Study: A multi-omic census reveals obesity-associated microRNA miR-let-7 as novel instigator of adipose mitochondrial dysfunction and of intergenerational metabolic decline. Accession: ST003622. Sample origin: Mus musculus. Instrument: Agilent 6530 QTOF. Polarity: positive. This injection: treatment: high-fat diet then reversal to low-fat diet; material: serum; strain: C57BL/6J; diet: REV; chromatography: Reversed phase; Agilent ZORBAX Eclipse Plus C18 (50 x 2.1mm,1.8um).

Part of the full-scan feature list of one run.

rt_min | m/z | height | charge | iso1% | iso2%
1.06 | 180.122 | 4.5e3 | - | - | -
1.07 | 164.922 | 5.8e3 | - | - | -
1.07 | 231.048 | 5.1e3 | - | - | -
1.10 | 370.053 | 1.9e4 | 1 | 16 | -
1.11 | 348.071 | 3.0e4 | 1 | 12 | 3
1.11 | 392.035 | 1.1e4 | 1 | 14 | -
1.11 | 229.119 | 5.8e3 | 1 | 18 | -
1.13 | 266.076 | 1.3e4 | 1 | 12 | -
1.13 | 244.094 | 1.3e4 | 1 | 15 | -
1.13 | 112.051 | 1.1e4 | - | - | -
1.13 | 142.941 | 5.7e3 | - | - | -
1.14 | 203.139 | 6.1e3 | - | - | -
1.14 | 487.179 | 6.0e3 | - | - | -
1.14 | 136.061 | 4.6e3 | - | - | -
1.16 | 200.975 | 5.7e3 | - | - | -
1.16 | 383.117 | 4.9e3 | 1 | 18 | -
1.17 | 178.993 | 2.0e4 | 1 | 6 | 3
1.17 | 132.987 | 9.4e3 | - | - | -
1.17 | 364.065 | 8.0e3 | 1 | 18 | -
1.17 | 386.047 | 5.8e3 | 1 | 20 | -
1.17 | 160.134 | 4.4e5 | 1 | 9 | -
1.19 | 219.097 | 5.4e3 | - | - | -
1.21 | 118.087 | 1.2e6 | 1 | 6 | 1
1.21 | 72.082 | 3.2e5 | 1 | 4 | -
1.21 | 149.092 | 1.1e4 | 1 | 9 | -
1.21 | 171.074 | 1.1e4 | - | - | -
1.21 | 162.050 | 8.2e3 | - | - | -
1.22 | 130.086 | 3.7e4 | 1 | 7 | -
1.22 | 148.096 | 8.2e3 | - | - | -
1.22 | 140.067 | 7.0e3 | - | - | -
1.23 | 267.059 | 6.7e3 | - | - | -
1.24 | 134.081 | 3.4e4 | 1 | 8 | -
1.25 | 190.993 | 9.3e3 | - | - | -
1.25 | 156.063 | 8.0e4 | 1 | 6 | 1
1.25 | 162.112 | 1.4e4 | 1 | 11 | -
1.25 | 115.050 | 5.8e3 | - | - | -
1.26 | 155.042 | 2.1e4 | - | - | -
1.26 | 133.061 | 1.6e4 | - | - | -
1.26 | 302.121 | 7.4e3 | 1 | 13 | -
1.26 | 262.129 | 5.2e3 | - | - | -
1.27 | 280.139 | 2.4e4 | 1 | 14 | -
1.27 | 455.188 | 2.0e4 | 1 | 27 | -
1.27 | 112.051 | 1.7e4 | 1 | 6 | -
1.27 | 228.098 | 6.6e3 | 1 | 15 | -
1.27 | 250.080 | 5.4e3 | - | - | -
1.28 | 139.050 | 4.9e3 | - | - | -
1.28 | 196.097 | 4.3e3 | - | - | -
1.29 | 211.070 | 4.8e3 | - | - | -
1.29 | 168.066 | 1.8e4 | - | - | -
1.29 | 314.124 | 5.0e3 | 1 | 21 | -
1.30 | 150.055 | 7.9e3 | - | - | -
1.31 | 162.014 | 1.0e4 | - | - | -
1.31 | 140.032 | 8.4e3 | 1 | 9 | -
1.31 | 192.160 | 1.5e4 | 1 | 10 | -
1.31 | 118.050 | 1.4e4 | 1 | 6 | -
1.31 | 76.040 | 1.2e4 | 1 | 3 | -
1.33 | 204.124 | 1.5e6 | 1 | 10 | 1
1.33 | 407.239 | 5.2e4 | 1 | 22 | 4
1.33 | 226.105 | 1.1e4 | 1 | 13 | -
1.33 | 123.081 | 1.0e4 | - | - | -
1.33 | 145.050 | 7.6e3 | - | - | -
1.34 | 169.036 | 1.3e5 | 1 | 7 | -
1.34 | 381.027 | 7.2e3 | 1 | 15 | -
1.34 | 191.018 | 7.0e3 | - | - | -
1.34 | 85.029 | 6.9e3 | 1 | 8 | -
1.34 | 212.999 | 5.9e3 | - | - | -
1.35 | 308.034 | 1.4e4 | 1 | 7 | -
1.35 | 330.018 | 1.1e4 | - | - | -
1.36 | 123.057 | 3.2e4 | - | - | -
1.36 | 556.137 | 9.6e3 | 1 | 26 | 15
1.37 | 278.574 | 1.1e4 | 2 | 23 | -
1.37 | 182.042 | 6.7e3 | - | - | -
1.37 | 135.005 | 1.5e4 | - | - | -
1.37 | 205.029 | 1.1e4 | - | - | -
1.37 | 194.023 | 6.6e3 | - | - | -
1.38 | 150.059 | 5.7e5 | 1 | 6 | 5
1.38 | 133.032 | 6.4e4 | 1 | 7 | -
1.38 | 104.054 | 4.2e4 | 1 | 7 | 5
1.38 | 286.098 | 1.4e4 | 1 | 15 | -
1.38 | 56.050 | 1.0e4 | - | - | -
1.38 | 113.021 | 9.5e3 | - | - | -
1.38 | 102.055 | 7.0e3 | - | - | -
1.38 | 104.105 | 5.6e3 | - | - | -
1.38 | 91.040 | 4.8e3 | - | - | -
1.38 | 137.046 | 1.6e5 | 1 | 7 | -
1.38 | 159.028 | 6.3e4 | - | - | -
1.38 | 295.067 | 2.6e4 | 1 | 15 | -
1.39 | 184.058 | 2.2e4 | - | - | -
1.39 | 162.077 | 1.4e4 | 1 | 10 | -
1.39 | 116.071 | 1.2e4 | 1 | 8 | -
1.39 | 144.066 | 6.3e3 | - | - | -
1.41 | 451.007 | 4.7e3 | - | - | -
1.41 | 229.155 | 7.9e4 | 1 | 12 | 2
1.41 | 230.991 | 2.0e4 | 1 | 8 | 8
1.41 | 132.077 | 8.7e3 | - | - | -
1.41 | 308.029 | 5.9e3 | - | - | -
1.41 | 643.032 | 4.8e3 | 1 | 25 | -
1.41 | 437.975 | 4.5e3 | - | - | -
1.42 | 215.017 | 3.6e5 | 1 | 7 | 2
1.42 | 210.061 | 2.8e4 | 1 | 10 | 4
